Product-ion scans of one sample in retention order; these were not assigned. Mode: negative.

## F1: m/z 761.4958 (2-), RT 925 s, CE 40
Peak m/z;INTENSITY
111.427;5
118.954;5
152.994;36
154.743;5
189.857;6
279.233;100
280.237;9
281.250;20
283.243;8
305.249;16
307.264;49
327.234;28
415.228;34
1195.767;10
1240.678;7

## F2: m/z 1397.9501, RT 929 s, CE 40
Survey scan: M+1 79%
Peak m/z;INTENSITY
96.968;5
152.995;50
227.202;28
253.218;11
255.233;10
279.233;62
281.248;21
363.196;5
415.226;14
417.244;3
433.237;4
643.437;19
645.451;9
669.454;7
671.467;7
695.462;7
697.484;20
1397.949;100

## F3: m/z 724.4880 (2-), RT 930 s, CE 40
Peak m/z;INTENSITY
152.995;19
279.233;100
280.236;7
281.248;37
282.252;3
415.226;15
417.241;3
678.676;3
1169.734;4

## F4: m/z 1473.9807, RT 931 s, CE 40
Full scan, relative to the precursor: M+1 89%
Peak m/z;INTENSITY
152.995;38
279.233;67
280.237;3
281.248;18
303.233;4
305.249;3
415.227;18
417.242;3
433.236;4
439.226;2
695.468;9
697.484;19
719.467;18
721.483;9
833.475;2
855.466;2
1473.980;100

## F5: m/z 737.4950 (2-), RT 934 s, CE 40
Peak m/z;INTENSITY
152.995;18
279.233;100
280.236;7
281.249;5
307.264;35
308.268;3
415.226;20
443.259;4
1195.768;4

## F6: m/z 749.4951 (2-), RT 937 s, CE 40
Peak m/z;INTENSITY
152.995;25
279.233;51
280.236;5
281.248;100
282.250;12
283.242;5
327.233;14
415.226;14
417.244;13
463.224;6
985.287;3
1218.737;4

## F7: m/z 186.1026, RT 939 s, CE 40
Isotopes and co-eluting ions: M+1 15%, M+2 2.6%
Peak m/z;INTENSITY
70.061;4
125.096;4
145.076;5
162.889;4
170.071;21
186.103;100

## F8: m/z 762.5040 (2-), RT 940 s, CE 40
Peak m/z;INTENSITY
152.995;42
279.232;100
280.236;20
281.248;67
282.253;9
283.244;10
305.250;9
307.263;45
309.279;46
326.770;8
327.233;33
328.237;8
415.228;32
417.240;9
511.486;7
1086.966;9
1354.705;8
1409.817;7

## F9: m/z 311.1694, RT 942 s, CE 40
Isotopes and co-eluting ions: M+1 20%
Peak m/z;INTENSITY
69.076;2
183.011;48
197.027;4
202.993;3
216.009;3
250.994;1
311.169;100

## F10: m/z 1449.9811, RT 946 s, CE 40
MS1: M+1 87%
Peak m/z;INTENSITY
152.995;43
255.234;3
279.233;81
280.236;5
281.248;20
415.227;24
417.243;4
433.237;7
695.467;32
696.471;4
697.483;31
751.497;2
753.503;2
831.454;3
833.473;3
1449.980;100

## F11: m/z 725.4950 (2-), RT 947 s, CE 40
Peak m/z;INTENSITY
152.995;22
279.232;78
280.236;11
281.248;100
282.252;11
415.227;22
417.240;10
593.372;4
1169.736;6

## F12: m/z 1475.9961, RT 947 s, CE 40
Peak m/z;INTENSITY
152.995;35
279.233;54
280.236;2
281.248;25
303.232;3
305.250;3
307.264;3
415.227;14
417.242;5
433.238;3
695.467;12
697.483;12
699.500;4
719.467;5
721.483;12
723.498;10
857.473;2
1475.995;100

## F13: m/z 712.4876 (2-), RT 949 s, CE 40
Peak m/z;INTENSITY
126.249;4
152.995;24
233.948;4
253.219;6
255.233;53
256.237;4
279.233;100
280.237;10
281.249;68
282.252;7
290.424;4
297.016;4
343.393;4
391.226;7
415.228;17
417.242;7
498.708;3
1143.742;6

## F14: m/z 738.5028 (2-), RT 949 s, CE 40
Peak m/z;INTENSITY
152.995;28
279.233;100
280.236;8
281.248;56
282.251;5
307.264;56
308.268;5
309.279;5
415.226;25
417.243;4
738.512;5
1169.749;4

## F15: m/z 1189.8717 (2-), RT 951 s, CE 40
Peak m/z;INTENSITY
255.232;6
279.233;100
280.237;16
281.248;85
282.251;16
307.263;24
309.281;6
415.228;23
416.233;6
417.239;6
593.374;8
593.868;6
725.498;6
726.005;9
738.504;8
739.004;7
1169.747;11
1170.728;5

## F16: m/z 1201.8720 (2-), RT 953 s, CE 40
Peak m/z;INTENSITY
255.233;5
279.233;100
280.236;16
281.248;92
282.251;15
307.266;14
309.278;4
415.227;21
416.231;5
417.242;13
593.377;6
725.488;14
726.000;11
739.010;3
1169.742;8
1170.737;7
1171.754;6
1239.045;4

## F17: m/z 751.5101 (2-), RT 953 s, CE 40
Peak m/z;INTENSITY
152.995;36
279.233;87
280.235;7
281.249;87
282.252;19
305.249;16
307.264;100
308.268;9
327.233;5
415.226;18
417.244;12
418.246;7
443.259;9
467.867;4
705.296;4
949.011;4
1173.780;4
1306.357;6

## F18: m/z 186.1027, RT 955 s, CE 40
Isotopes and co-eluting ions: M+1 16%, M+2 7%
Peak m/z;INTENSITY
50.035;3
64.072;4
70.061;4
116.994;5
125.096;5
142.897;7
145.076;8
166.992;3
170.072;19
184.043;4
186.103;100

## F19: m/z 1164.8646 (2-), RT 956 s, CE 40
Peak m/z;INTENSITY
279.233;100
280.236;16
281.249;98
282.252;16
307.263;4
415.227;18
417.243;7
593.375;8
594.381;3
725.496;12
725.995;12
1169.733;9
1170.751;6
1171.760;6

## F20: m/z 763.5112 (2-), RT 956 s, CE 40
Peak m/z;INTENSITY
126.107;5
152.995;40
279.233;57
280.237;7
281.248;100
282.252;11
283.243;8
307.264;30
308.268;6
309.280;54
310.283;7
327.234;21
415.227;10
417.242;14
445.270;6
463.225;7
466.613;5
592.853;6

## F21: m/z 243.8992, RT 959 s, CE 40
Peak m/z;INTENSITY
61.987;100
115.919;8
197.906;18
243.900;22

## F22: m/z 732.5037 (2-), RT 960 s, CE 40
Peak m/z;INTENSITY
102.415;7
133.711;5
152.995;27
182.779;6
279.233;100
280.237;6
281.248;58
295.263;62
415.227;25
431.254;7
534.910;7
579.853;6
594.449;6
600.377;9
884.902;7
978.267;7
1126.293;6
1183.780;10

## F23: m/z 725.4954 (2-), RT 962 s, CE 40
Peak m/z;INTENSITY
149.062;4
152.995;32
161.210;4
178.739;5
204.225;4
237.805;4
279.233;100
280.237;20
281.248;92
282.250;9
283.262;5
415.228;26
416.231;7
417.241;11
511.918;5

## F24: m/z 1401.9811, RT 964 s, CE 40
Peak m/z;INTENSITY
96.968;5
152.995;40
253.218;3
255.233;78
279.233;15
281.249;18
391.227;16
409.236;5
415.228;3
417.240;4
671.468;28
673.483;29
729.510;3
807.458;2
809.477;3
1401.981;100

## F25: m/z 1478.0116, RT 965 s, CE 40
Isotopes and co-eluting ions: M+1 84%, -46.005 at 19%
Peak m/z;INTENSITY
152.995;38
279.233;45
280.236;3
281.248;23
282.252;2
283.264;6
307.265;5
309.280;3
415.227;11
417.242;4
433.235;3
695.468;6
697.482;15
699.504;3
721.484;3
723.498;15
725.516;6
1478.010;100

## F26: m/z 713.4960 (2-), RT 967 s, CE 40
Peak m/z;INTENSITY
152.994;24
201.164;3
255.233;52
279.233;41
280.236;5
281.248;100
282.253;6
391.229;11
415.228;9
417.240;9
457.084;3
713.497;6
1145.750;8
1224.782;3

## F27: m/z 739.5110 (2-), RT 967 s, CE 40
Peak m/z;INTENSITY
152.995;32
243.857;3
279.233;86
280.236;11
281.248;100
282.253;12
307.265;36
309.280;34
385.211;3
415.227;19
415.610;4
417.242;13
443.255;3
689.290;3
834.985;4
1171.774;4
1189.781;4
1197.770;6

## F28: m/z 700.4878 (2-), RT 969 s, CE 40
Peak m/z;INTENSITY
96.968;4
133.724;4
152.995;26
255.233;100
279.233;57
280.236;9
281.248;63
282.252;5
283.265;4
391.228;23
415.225;5
417.241;5
448.197;5
646.104;4
700.493;19
729.511;5
808.198;5
1149.691;5

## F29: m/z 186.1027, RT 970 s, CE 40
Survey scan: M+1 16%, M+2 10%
Peak m/z;INTENSITY
60.025;4
64.011;4
70.061;6
97.930;5
99.924;11
111.894;7
115.919;17
125.096;6
127.889;17
142.897;6
145.076;4
158.892;12
170.072;19
184.043;6
186.103;100

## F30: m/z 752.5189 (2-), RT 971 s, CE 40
Peak m/z;INTENSITY
104.380;5
152.995;28
279.233;100
280.235;8
281.248;34
305.249;10
307.264;68
308.270;5
309.280;43
337.311;8
412.959;5
415.225;25
417.242;5
435.025;6
504.981;6
700.951;6
832.145;5
1117.293;6

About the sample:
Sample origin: Mus musculus
Instrument: Thermo Q Exactive Plus Orbitrap
Run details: material: heart; treatment: sham surgery (control); method: negative ion mode, reversed phase C18; time: 2 weeks post-surgery; genotype: Fgf21 floxed control (wild type); surgery: Sham
Title: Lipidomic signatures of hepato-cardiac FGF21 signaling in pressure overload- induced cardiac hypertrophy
